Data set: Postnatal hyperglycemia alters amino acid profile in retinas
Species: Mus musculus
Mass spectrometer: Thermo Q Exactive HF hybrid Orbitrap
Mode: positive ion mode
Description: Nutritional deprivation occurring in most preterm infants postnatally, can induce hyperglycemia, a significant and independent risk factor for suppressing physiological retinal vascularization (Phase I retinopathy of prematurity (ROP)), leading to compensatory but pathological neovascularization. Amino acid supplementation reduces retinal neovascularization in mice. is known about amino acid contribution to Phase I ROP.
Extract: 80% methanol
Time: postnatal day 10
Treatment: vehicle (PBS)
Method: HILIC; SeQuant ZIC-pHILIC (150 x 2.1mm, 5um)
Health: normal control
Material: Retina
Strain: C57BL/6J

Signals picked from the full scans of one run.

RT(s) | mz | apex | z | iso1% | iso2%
159 | 304.2632 | 5.5e4 | - | - | -
159 | 380.1158 | 5.4e4 | - | - | -
161 | 404.3520 | 3.7e5 | 1 | 21 | -
161 | 813.6843 | 2.6e5 | - | - | -
161 | 327.0076 | 2.5e5 | - | - | -
161 | 277.7114 | 2.5e5 | 2 | 35 | -
161 | 416.2272 | 2.5e5 | 1 | 24 | -
161 | 329.0046 | 2.4e5 | - | - | -
161 | 277.2157 | 2.2e5 | - | - | -
161 | 129.0546 | 2.0e5 | - | - | -
161 | 277.1795 | 1.9e5 | - | - | -
161 | 276.2165 | 1.7e5 | - | - | -
161 | 223.1559 | 1.6e5 | - | - | -
161 | 149.0558 | 1.5e5 | - | - | -
161 | 256.2629 | 1.2e5 | - | - | -
161 | 266.1382 | 1.1e5 | - | - | -
161 | 484.3842 | 1.1e5 | - | - | -
161 | 288.2530 | 9.5e4 | - | - | -
161 | 161.0960 | 8.5e4 | - | - | -
161 | 330.2634 | 8.4e4 | - | - | -
161 | 338.1955 | 8.2e4 | - | - | -
161 | 241.1795 | 7.7e4 | - | - | -
161 | 312.2317 | 6.9e4 | - | - | -
161 | 312.2163 | 6.0e4 | - | - | -
161 | 396.3316 | 5.9e4 | - | - | -
161 | 203.1065 | 5.3e4 | - | - | -
163 | 442.3369 | 4.7e5 | 1 | 24 | -
163 | 272.2004 | 3.2e5 | - | - | -
163 | 194.0810 | 2.9e5 | - | - | -
163 | 369.1692 | 2.9e5 | 1 | 21 | -
163 | 272.2578 | 2.8e5 | 1 | 23 | -
163 | 413.1758 | 2.7e5 | 1 | 28 | -
163 | 159.0650 | 2.6e5 | - | - | -
163 | 121.0285 | 2.5e5 | - | - | -
163 | 790.3793 | 2.4e5 | 1 | 33 | -
163 | 500.3792 | 2.4e5 | 1 | 27 | 20
163 | 182.1286 | 2.4e5 | - | - | -
163 | 246.0976 | 2.1e5 | - | - | -
163 | 221.1170 | 1.9e5 | - | - | -
163 | 323.1748 | 1.8e5 | - | - | -
163 | 297.2420 | 1.7e5 | - | - | -
163 | 134.0964 | 1.4e5 | - | - | -
163 | 295.1898 | 1.4e5 | - | - | -
163 | 316.1361 | 1.3e5 | - | - | -
163 | 485.3579 | 1.2e5 | - | - | -
163 | 83.0497 | 1.0e5 | - | - | -
163 | 460.2689 | 8.5e4 | - | - | -
163 | 270.2787 | 8.3e4 | - | - | -
163 | 380.2325 | 8.3e4 | - | - | -
163 | 265.2157 | 7.8e4 | - | - | -
163 | 280.2631 | 7.6e4 | - | - | -
163 | 162.0912 | 7.6e4 | - | - | -
163 | 314.1957 | 7.2e4 | - | - | -
163 | 332.2789 | 6.8e4 | - | - | -
163 | 490.2433 | 6.6e4 | - | - | -
163 | 385.9871 | 6.4e4 | - | - | -
163 | 828.5521 | 5.4e4 | - | - | -
164 | 210.1347 | 3.8e5 | - | - | -
164 | 118.0653 | 3.6e5 | - | - | -
164 | 731.6062 | 3.2e5 | 1 | 60 | -
164 | 429.2065 | 2.7e5 | - | - | -
164 | 263.2001 | 2.6e5 | - | - | -
164 | 404.0561 | 2.5e5 | 1 | 38 | -
164 | 91.0548 | 2.2e5 | - | - | -
164 | 246.1519 | 1.8e5 | - | - | -
164 | 328.2115 | 1.8e5 | - | - | -
164 | 239.1274 | 1.7e5 | - | - | -
164 | 281.1014 | 1.6e5 | - | - | -
164 | 507.1840 | 1.5e5 | - | - | -
164 | 367.2685 | 1.4e5 | - | - | -
164 | 111.0444 | 1.3e5 | - | - | -
164 | 409.1614 | 1.3e5 | - | - | -
164 | 326.1781 | 1.2e5 | - | - | -
164 | 236.1642 | 1.2e5 | - | - | -
164 | 288.0129 | 1.2e5 | - | - | -
164 | 262.1433 | 1.0e5 | - | - | -
164 | 297.0720 | 9.8e4 | - | - | -
164 | 326.1958 | 9.6e4 | - | - | -
164 | 526.3133 | 8.0e4 | - | - | -
164 | 445.2326 | 7.9e4 | - | - | -
164 | 285.1329 | 7.6e4 | - | - | -
164 | 209.0595 | 7.3e4 | - | - | -
164 | 286.2737 | 7.2e4 | - | - | -
164 | 412.1797 | 6.9e4 | - | - | -
164 | 343.7001 | 5.8e4 | - | - | -
164 | 309.1694 | 5.4e4 | - | - | -
164 | 298.2736 | 5.2e4 | - | - | -
166 | 215.1575 | 3.9e5 | - | - | -
166 | 235.1328 | 3.8e5 | - | - | -
166 | 258.2059 | 3.7e5 | - | - | -
166 | 404.3565 | 2.5e5 | - | - | -
166 | 387.3202 | 1.4e5 | - | - | -
166 | 119.0493 | 1.3e5 | - | - | -
166 | 256.1690 | 1.3e5 | - | - | -
166 | 296.1833 | 1.3e5 | - | - | -
166 | 249.1116 | 1.2e5 | - | - | -
166 | 352.2479 | 1.1e5 | - | - | -
166 | 328.1538 | 1.1e5 | - | - | -
166 | 319.2263 | 9.8e4 | - | - | -
166 | 270.1484 | 9.6e4 | - | - | -
166 | 260.0768 | 9.5e4 | - | - | -
166 | 302.2320 | 9.0e4 | - | - | -
166 | 241.1731 | 7.0e4 | - | - | -
166 | 330.1153 | 6.1e4 | - | - | -
166 | 269.1741 | 6.0e4 | - | - | -
166 | 313.2365 | 5.7e4 | - | - | -
166 | 265.1794 | 5.7e4 | - | - | -
166 | 351.2063 | 5.5e4 | - | - | -
166 | 281.2472 | 5.5e4 | - | - | -
166 | 267.1952 | 5.3e4 | - | - | -
166 | 403.1746 | 4.5e4 | - | - | -
168 | 158.1538 | 3.4e5 | - | - | -
168 | 232.1692 | 3.0e5 | - | - | -
168 | 191.1639 | 2.9e5 | - | - | -
168 | 177.1133 | 2.8e5 | - | - | -
168 | 218.0665 | 2.2e5 | - | - | -
168 | 225.1483 | 1.5e5 | - | - | -
168 | 211.1689 | 9.1e4 | - | - | -
168 | 298.1467 | 8.2e4 | - | - | -
168 | 309.0753 | 8.1e4 | - | - | -
168 | 278.2476 | 7.7e4 | - | - | -
168 | 167.1063 | 7.4e4 | - | - | -
168 | 456.3164 | 7.3e4 | - | - | -
168 | 193.1220 | 6.6e4 | - | - | -
169 | 267.1851 | 4.5e5 | 1 | 21 | -
169 | 526.2926 | 3.4e5 | 1 | 33 | -
169 | 502.2921 | 2.6e5 | - | - | -
169 | 568.3394 | 2.1e5 | 1 | 31 | -
169 | 214.1799 | 1.7e5 | - | - | -
169 | 172.1693 | 1.4e5 | - | - | -
169 | 426.3572 | 1.4e5 | - | - | -
169 | 246.1697 | 1.3e5 | - | - | -
169 | 123.0805 | 1.2e5 | - | - | -
169 | 277.0999 | 1.1e5 | - | - | -
169 | 181.1221 | 1.0e5 | - | - | -
169 | 213.0908 | 1.0e5 | - | - | -
169 | 272.2215 | 9.5e4 | - | - | -
169 | 195.1377 | 7.6e4 | - | - | -
169 | 570.2823 | 7.4e4 | - | - | -
169 | 420.2010 | 7.4e4 | - | - | -
169 | 244.2266 | 7.0e4 | - | - | -
171 | 358.9793 | 4.4e5 | - | - | -
171 | 258.1487 | 3.0e5 | - | - | -
171 | 482.3237 | 2.8e5 | 1 | 30 | -
171 | 207.1587 | 2.8e5 | - | - | -
171 | 304.1803 | 2.5e5 | - | - | -
171 | 335.2209 | 2.2e5 | - | - | -
171 | 237.1485 | 2.1e5 | - | - | -
171 | 335.2114 | 1.4e5 | - | - | -
171 | 372.2739 | 1.4e5 | - | - | -
171 | 274.0830 | 1.4e5 | - | - | -
171 | 234.0766 | 1.4e5 | - | - | -
171 | 192.1380 | 1.2e5 | - | - | -
171 | 544.3397 | 1.2e5 | - | - | -
171 | 200.1643 | 1.1e5 | - | - | -
171 | 236.1276 | 9.9e4 | - | - | -
171 | 217.1620 | 9.8e4 | - | - | -
171 | 546.3532 | 8.4e4 | - | - | -
171 | 269.2107 | 7.1e4 | - | - | -
173 | 272.1310 | 4.1e5 | - | - | -
173 | 255.1585 | 3.4e5 | - | - | -
173 | 202.1222 | 3.1e5 | - | - | -
173 | 522.3551 | 2.9e5 | - | - | -
173 | 243.1271 | 2.3e5 | - | - | -
173 | 360.9771 | 2.1e5 | - | - | -
173 | 251.1270 | 2.1e5 | - | - | -
173 | 224.1849 | 2.0e5 | - | - | -
173 | 226.1927 | 1.6e5 | - | - | -
173 | 224.1274 | 1.5e5 | - | - | -
173 | 222.1483 | 1.3e5 | - | - | -
173 | 272.0598 | 1.1e5 | - | - | -
173 | 149.0596 | 1.1e5 | - | - | -
173 | 454.2923 | 1.1e5 | - | - | -
173 | 211.0962 | 9.6e4 | - | - | -
173 | 309.1593 | 8.7e4 | - | - | -
173 | 197.1534 | 8.5e4 | - | - | -
173 | 480.3082 | 8.2e4 | - | - | -
173 | 398.3259 | 7.3e4 | - | - | -
173 | 163.0751 | 6.1e4 | - | - | -
175 | 317.1887 | 3.1e5 | - | - | -
175 | 238.2313 | 2.8e5 | - | - | -
175 | 252.0712 | 2.1e5 | - | - | -
175 | 221.0919 | 2.0e5 | - | - | -
175 | 237.9009 | 1.8e5 | - | - | -
175 | 398.2743 | 1.6e5 | - | - | -
175 | 332.0847 | 1.2e5 | - | - | -
175 | 129.0699 | 1.0e5 | - | - | -
175 | 128.0618 | 9.9e4 | - | - | -
175 | 180.1592 | 9.4e4 | - | - | -
175 | 238.1504 | 9.0e4 | - | - | -
175 | 437.3479 | 8.9e4 | - | - | -
175 | 494.3240 | 8.8e4 | - | - | -
175 | 219.1378 | 8.5e4 | - | - | -
175 | 461.6195 | 8.4e4 | - | - | -
175 | 215.1634 | 8.0e4 | - | - | -
175 | 186.1487 | 7.4e4 | - | - | -
175 | 179.1061 | 6.9e4 | - | - | -
175 | 225.0668 | 6.1e4 | - | - | -
176 | 88.0763 | 3.7e5 | - | - | -
176 | 238.2980 | 3.4e5 | - | - | -
